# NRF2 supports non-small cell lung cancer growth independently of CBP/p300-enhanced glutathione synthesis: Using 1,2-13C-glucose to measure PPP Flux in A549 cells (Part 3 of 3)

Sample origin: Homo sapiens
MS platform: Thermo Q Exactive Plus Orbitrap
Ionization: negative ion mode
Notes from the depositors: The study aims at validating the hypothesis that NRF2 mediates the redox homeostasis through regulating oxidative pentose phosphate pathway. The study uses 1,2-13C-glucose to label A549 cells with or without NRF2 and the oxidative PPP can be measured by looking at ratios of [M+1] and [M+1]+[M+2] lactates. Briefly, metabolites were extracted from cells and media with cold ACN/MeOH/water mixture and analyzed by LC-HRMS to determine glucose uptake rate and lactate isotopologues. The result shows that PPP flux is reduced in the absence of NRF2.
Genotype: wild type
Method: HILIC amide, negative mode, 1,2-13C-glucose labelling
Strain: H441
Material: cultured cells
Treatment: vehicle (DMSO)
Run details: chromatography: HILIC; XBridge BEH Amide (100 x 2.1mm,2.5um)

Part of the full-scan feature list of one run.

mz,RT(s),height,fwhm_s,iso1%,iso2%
149.046,225,4.0e5,2,16,-
61.017,225,2.3e6,4,-,-
212.979,225,1.5e6,11,6,-
337.906,225,4.0e5,11,-,-
232.005,226,1.2e6,4,8,7
246.021,226,6.2e5,6,11,-
168.989,226,3.9e6,9,4,-
216.031,226,1.2e6,3,9,-
123.901,226,7.2e5,7,-,-
230.047,226,5.8e5,4,16,-
135.049,226,4.7e5,11,-,-
253.056,227,6.2e5,4,-,-
61.987,227,5.4e5,5,-,-
140.985,227,3.7e5,11,-,-
83.024,227,3.1e5,11,-,-
65.013,227,1.5e6,20,-,-
172.957,227,3.4e5,7,-,-
116.071,227,1.4e6,5,-,-
135.970,227,3.3e5,5,-,-
61.017,228,2.8e6,2,-,-
222.980,228,3.3e5,4,-,-
112.984,229,3.6e6,2,-,-
211.996,229,2.8e6,2,6,8
196.022,229,2.3e6,2,7,-
210.038,229,2.0e6,2,9,5
295.034,229,1.4e6,1,12,9
279.060,229,6.1e5,2,-,-
256.023,229,3.7e5,2,-,-
226.012,229,2.5e6,2,9,9
114.935,229,1.9e6,2,-,-
155.001,229,8.1e5,10,-,-
224.978,229,4.9e5,5,-,-
221.030,229,3.2e5,5,-,-
322.955,229,4.9e5,4,-,-
324.914,229,4.4e5,3,-,-
336.971,229,4.3e5,3,-,-
185.118,229,3.9e5,13,-,-
158.994,229,3.8e5,3,-,-
436.906,229,3.4e5,2,-,-
263.097,229,3.3e5,4,-,-
338.929,229,9.0e5,2,8,24
352.945,229,8.4e5,3,-,-
238.994,229,4.9e5,3,-,-
156.926,229,3.0e5,3,-,-
254.968,230,7.3e5,3,-,-
265.075,230,5.3e5,1,-,-
240.952,230,5.2e5,3,-,-
156.997,230,3.4e5,3,-,-
156.983,230,3.1e5,3,-,-
291.006,230,1.4e6,1,-,-
119.016,230,9.0e5,7,-,-
227.077,230,7.9e5,1,-,-
330.123,230,7.3e5,1,-,-
312.121,230,7.0e5,2,-,-
229.084,230,4.6e5,1,-,-
332.130,230,3.9e5,1,-,-
163.060,230,3.5e5,2,-,-
155.073,230,4.4e6,1,11,14
153.066,230,4.3e6,1,14,-
310.115,230,1.4e6,2,-,-
271.103,230,1.0e6,1,-,-
273.110,230,8.9e5,1,-,-
109.076,230,4.5e5,2,-,-
330.114,230,4.2e5,1,-,-
275.032,230,4.1e5,1,-,-
111.083,230,3.7e5,1,-,-
311.014,230,3.5e5,1,-,-
310.106,231,7.7e5,2,-,-
334.081,231,5.3e5,1,-,-
132.029,231,3.7e5,2,-,-
460.143,231,3.6e5,2,-,-
306.086,231,4.8e6,2,8,7
308.093,231,2.0e6,2,-,-
106.980,231,8.9e5,1,-,-
94.979,231,4.5e5,5,-,-
125.956,231,3.6e5,3,-,-
499.052,231,2.3e6,2,-,-
304.071,231,9.8e5,2,-,-
217.039,231,9.3e5,2,-,-
217.048,231,5.8e5,1,-,-
171.065,231,5.6e5,2,-,-
662.022,231,5.6e5,1,-,-
347.044,231,3.5e5,2,-,-
128.006,231,3.4e5,1,-,-
537.007,231,3.7e6,2,-,-
539.004,231,8.6e5,1,-,-
411.993,231,4.2e5,2,-,-
699.979,231,3.7e5,1,-,-
112.050,231,3.5e5,12,-,-
558.989,231,3.5e5,2,-,-
95.979,231,3.2e5,3,-,-
125.003,232,3.9e6,2,11,24
574.963,232,2.3e6,2,21,35
81.952,232,1.3e6,2,-,-
433.975,232,7.0e5,2,-,-
126.047,232,4.5e5,2,-,-
449.949,232,4.1e6,2,9,28
311.115,232,2.3e6,1,-,-
384.955,232,1.7e6,2,-,-
612.920,232,1.4e6,2,-,-
362.137,232,1.3e6,1,-,-
146.081,232,8.3e5,3,-,-
370.939,232,7.8e5,2,-,-
290.972,232,6.7e5,2,-,-
368.981,232,5.0e5,2,-,-
549.923,232,4.3e5,2,-,-
227.201,232,4.1e5,7,-,-
273.101,232,4.0e5,2,-,-
123.007,232,3.5e5,3,-,-
119.034,232,3.8e6,3,8,27
206.010,232,2.6e6,3,-,-
179.055,232,2.5e6,2,-,-
303.179,232,2.3e6,1,-,-
145.041,232,2.2e6,2,-,-
227.068,232,2.1e6,2,-,-
191.994,232,1.7e6,3,-,-
547.926,232,1.5e6,2,-,-
271.095,232,1.2e6,1,-,-
197.939,232,6.5e5,3,-,-
343.037,232,6.3e5,1,-,-
533.910,232,5.8e5,2,-,-
171.102,232,4.2e5,6,-,-
311.296,232,3.7e5,3,-,-
151.051,232,3.4e5,3,-,-
386.952,232,3.2e5,1,-,-
186.099,232,4.8e6,3,9,-
163.051,232,3.8e6,2,-,-
73.019,232,2.5e6,2,-,-
279.042,232,2.5e6,1,-,-
71.013,232,2.4e6,2,-,-
103.030,232,2.1e6,2,-,-
319.961,232,2.0e6,2,-,-
101.023,232,2.0e6,3,13,-
482.932,232,1.9e6,1,-,-
468.916,232,1.5e6,2,-,-
117.048,232,1.4e6,2,12,-
92.042,232,1.2e6,2,-,-
133.041,232,1.0e6,2,-,-
185.093,232,1.0e6,2,-,-
232.105,232,8.4e5,3,-,-
61.025,232,8.4e5,3,-,-
241.084,232,8.4e5,3,-,-
113.023,232,7.7e5,2,-,-
580.909,232,7.7e5,1,-,-
73.025,232,7.2e5,3,-,-
484.929,232,6.9e5,1,-,-
198.074,232,5.4e5,2,-,-
95.981,232,5.1e5,1,-,-
97.019,232,4.9e5,1,-,-
87.035,232,4.8e5,1,-,-
86.032,232,4.7e5,3,-,-
225.061,232,4.1e5,2,-,-
179.037,232,4.1e5,1,-,-
215.051,232,3.7e5,3,-,-
72.016,232,3.2e5,2,-,-
417.939,233,3.8e6,2,8,23
403.923,233,2.8e6,2,-,-
501.900,233,1.6e6,2,-,-
405.921,233,7.8e5,2,-,-
389.907,233,7.8e5,2,-,-
93.048,233,7.0e5,3,-,-
487.884,233,6.0e5,2,-,-
303.987,233,3.7e5,4,-,-
401.964,233,3.4e5,2,-,-
143.978,233,2.5e6,2,-,-
515.915,233,1.7e6,2,-,-
156.982,233,1.4e6,3,-,-
200.032,233,1.2e6,4,-,-
613.893,233,8.0e5,2,-,-
503.898,233,5.3e5,1,-,-
517.913,233,5.2e5,1,-,-
74.031,233,4.4e5,2,-,-
264.028,233,6.6e5,3,-,-
72.019,233,5.6e5,3,-,-
214.048,234,3.4e6,4,-,-
278.044,234,1.7e6,4,10,-
132.945,234,1.4e6,8,-,-
118.930,234,6.5e5,4,-,-
218.022,234,5.9e5,4,-,-
325.917,234,3.6e5,7,-,-
410.003,234,3.4e5,3,-,-
116.062,234,1.3e6,1,-,-
341.931,234,5.4e5,6,-,-
355.946,235,7.9e5,7,-,-
408.875,235,7.6e5,6,-,-
552.896,235,4.1e5,6,-,-
422.891,235,4.7e6,6,12,30
226.936,235,1.5e6,7,-,-
326.912,235,1.3e6,6,-,-
139.975,235,1.1e6,8,-,-
506.852,235,6.9e5,4,-,-
522.866,235,6.0e5,6,-,-
716.822,235,3.3e5,6,-,-
520.868,235,2.2e6,6,-,-
454.918,235,7.0e5,6,-,-
746.852,235,5.0e5,6,-,-
536.882,235,2.2e6,7,14,15
634.859,235,1.2e6,6,20,26
589.926,235,5.7e5,3,-,-
295.994,235,5.0e5,2,-,-
60.990,235,4.0e5,3,-,-
732.836,235,3.7e5,6,-,-
342.925,235,3.6e5,7,-,-
340.927,236,4.1e6,7,-,-
646.877,236,3.2e6,7,18,43
407.987,236,3.0e6,3,14,19
632.861,236,2.9e6,7,-,-
256.966,236,2.5e6,7,8,-
505.964,236,1.8e6,3,18,27
339.933,236,1.8e6,6,-,-
393.972,236,1.7e6,2,13,15
310.010,236,1.3e6,3,-,-
242.950,236,1.3e6,7,-,-
618.845,236,1.2e6,6,-,-
491.949,236,1.1e6,2,16,25
310.898,236,9.6e5,6,-,-
603.942,236,8.8e5,3,-,-
730.839,236,8.6e5,6,-,-
535.887,236,7.5e5,6,-,-
296.126,236,4.1e5,2,-,-
701.918,236,4.1e5,3,-,-
267.075,236,3.9e5,2,-,-
687.903,236,3.6e5,3,-,-
604.829,236,3.5e5,5,-,-
477.933,236,3.4e5,3,-,-
605.940,236,3.2e5,2,-,-
199.133,236,3.0e5,19,-,-
744.854,236,9.4e5,6,-,-
379.956,236,3.6e5,3,-,-
410.873,236,3.5e5,4,-,-
620.843,236,5.2e5,5,-,-
187.001,236,5.1e5,9,-,-
189.008,236,3.0e5,8,-,-
115.030,236,3.2e6,2,-,-
119.034,236,1.7e6,4,15,-
255.971,236,1.1e6,7,21,-
142.980,236,7.2e5,6,-,-
61.019,236,4.0e5,2,-,-
134.942,236,3.5e5,7,-,-
521.871,236,3.3e5,6,-,-
339.061,237,6.3e5,4,-,-
437.038,237,4.8e5,3,-,-
440.903,237,4.3e5,6,-,-
633.864,237,4.2e5,7,-,-
356.941,237,6.3e5,7,-,-
144.978,237,9.7e5,8,-,-
73.025,237,5.7e5,2,-,-
105.048,237,4.6e5,2,-,-
344.098,237,4.4e5,4,-,-
442.075,237,3.9e5,2,-,-
156.977,237,3.7e5,5,-,-
232.105,238,7.4e5,3,-,-
185.093,238,6.5e5,3,-,-
167.082,238,6.3e5,3,-,-
91.036,238,5.7e5,2,-,-
246.121,238,4.7e5,2,-,-
60.019,238,4.4e5,3,-,-
72.019,238,3.8e5,4,-,-
157.005,238,3.0e5,4,-,-
117.048,238,1.1e6,3,15,-
93.048,238,6.7e5,3,-,-
157.001,238,4.8e5,3,-,-
241.955,238,4.4e5,7,-,-
104.042,238,3.5e5,4,-,-
158.994,238,2.6e6,9,-,-
166.076,238,4.1e5,3,-,-
168.089,238,3.3e5,2,-,-
532.925,239,1.2e6,5,-,-
616.887,239,4.0e5,9,-,-
436.946,240,6.7e5,5,-,-
630.903,240,5.3e5,8,-,-
338.969,240,4.9e5,7,-,-
534.923,240,3.4e5,5,-,-
61.017,240,3.9e6,1,-,-
336.971,240,3.6e6,6,11,-
434.948,240,2.5e6,8,14,-
322.955,240,1.7e6,6,9,-
420.933,240,1.5e6,8,12,25
518.909,240,7.6e5,9,17,30
187.097,240,3.3e5,2,-,-
134.046,241,2.3e6,7,-,-
238.994,241,2.1e6,6,10,-
224.978,241,8.3e5,7,-,-
406.917,241,4.3e5,6,-,-
308.940,241,4.6e5,6,-,-
112.984,241,1.4e6,3,-,-
114.935,241,1.3e6,2,-,-
116.062,241,1.0e6,6,-,-
418.974,241,4.0e5,3,-,-
157.052,242,4.4e5,2,-,-
404.958,242,3.4e5,2,-,-
61.017,242,4.2e6,2,-,-
134.046,242,3.6e6,1,9,-
196.058,242,8.3e5,3,-,-
73.028,242,4.0e5,11,-,-
263.097,243,9.7e5,3,16,-
233.007,243,7.0e5,3,15,11
209.066,243,6.4e5,3,13,-
183.078,243,5.5e5,5,-,-
113.023,243,4.2e5,5,-,-
265.075,243,3.4e5,9,-,-
141.010,243,3.3e5,4,-,-
138.039,243,1.7e6,1,-,-
119.034,243,1.4e6,4,8,8
119.016,243,1.4e6,2,-,-
116.933,243,8.2e5,7,-,-
114.935,243,1.7e6,3,-,-
180.033,243,6.3e5,3,-,-
182.056,243,6.9e5,2,-,-
218.991,243,5.3e5,3,19,-
139.050,243,5.3e5,2,-,-
135.023,243,3.0e5,3,-,-
134.046,244,4.6e6,6,-,-
130.086,244,2.6e6,11,-,-
245.043,244,6.2e5,2,-,-
135.081,244,4.2e5,1,-,-
134.979,244,6.0e5,2,12,-
181.028,244,5.0e5,2,-,-
61.017,244,4.2e6,1,-,-
309.023,244,1.3e6,5,21,23
105.018,244,1.1e6,6,-,-
135.023,244,6.2e5,2,-,-
242.043,244,3.0e5,2,-,-
91.030,245,4.3e6,3,-,-
112.984,245,2.4e6,3,3,-
75.008,245,1.3e6,2,-,-
137.033,245,9.5e5,5,-,-
168.989,245,4.0e6,4,4,-
119.016,245,1.3e6,2,-,-
125.899,245,3.5e5,2,-,-
123.901,245,1.3e6,4,-,-
65.013,245,1.5e6,11,4,-
75.008,245,1.4e6,3,8,-
179.037,245,5.2e5,8,-,-
196.994,245,3.6e5,4,-,-
61.017,246,4.3e6,3,-,-
293.049,246,3.2e6,4,19,20
114.935,246,1.7e6,3,-,-
61.987,246,7.7e5,4,-,-
249.977,246,6.6e5,7,-,-
125.899,246,4.6e5,2,-,-
296.059,246,3.7e5,3,23,-
138.039,246,4.6e6,5,-,-
142.019,246,2.4e6,7,-,-
220.007,246,1.3e6,3,13,-
283.264,246,7.2e5,15,-,-
172.957,246,6.2e5,7,-,-
305.023,246,5.7e5,4,11,-
115.039,246,5.5e5,21,-,-
135.970,246,4.5e5,5,-,-
247.044,246,4.0e5,4,-,-
235.981,246,4.0e5,4,-,-
239.077,246,3.9e5,10,-,-
269.249,246,3.9e5,18,-,-
102.055,246,1.6e6,2,5,-
243.019,246,6.0e5,2,-,-
209.004,246,5.3e5,7,-,-
141.011,246,4.4e5,7,-,-
83.024,246,3.5e5,6,-,-
158.938,246,3.1e5,4,-,-
149.044,247,7.0e5,6,-,-
117.018,247,5.2e5,5,-,-
116.927,247,3.9e5,10,-,-
291.008,247,3.4e5,4,-,-
168.989,247,3.7e6,2,-,-
116.071,247,2.6e6,3,-,-
212.979,247,1.4e6,6,-,-
94.979,247,5.0e5,7,-,-
87.008,247,4.1e5,6,-,-
217.003,247,3.5e5,10,-,-
121.028,247,3.3e5,11,-,-
203.017,247,2.8e6,5,-,-
217.033,247,2.4e6,6,13,-
155.001,247,1.6e6,9,-,-
255.233,247,1.2e6,15,-,-
73.028,247,4.7e5,6,-,-
223.020,248,1.6e6,6,-,-
116.062,248,6.0e5,1,-,-
215.014,248,4.5e5,3,-,-
211.001,248,4.2e5,2,-,-
157.086,248,4.1e5,16,-,-
212.004,248,3.8e5,2,-,-
61.017,248,4.3e6,5,-,-
119.016,248,1.5e6,3,-,-
211.082,248,6.1e5,2,17,-
221.030,248,5.5e5,7,-,-
218.991,248,5.0e5,2,-,-
184.058,248,4.1e5,2,-,-
267.091,248,3.9e5,5,-,-
61.017,248,4.2e6,1,-,-
306.982,248,5.2e5,3,-,-
233.007,248,9.6e5,4,17,-
167.020,249,2.0e6,2,-,-
139.975,249,6.4e5,2,-,-
226.936,249,3.3e5,3,-,-
187.001,249,3.2e5,3,-,-
534.883,250,1.3e6,2,19,43
132.945,250,5.6e5,3,-,-
436.906,250,4.0e6,2,11,28
240.952,250,2.5e6,2,6,17
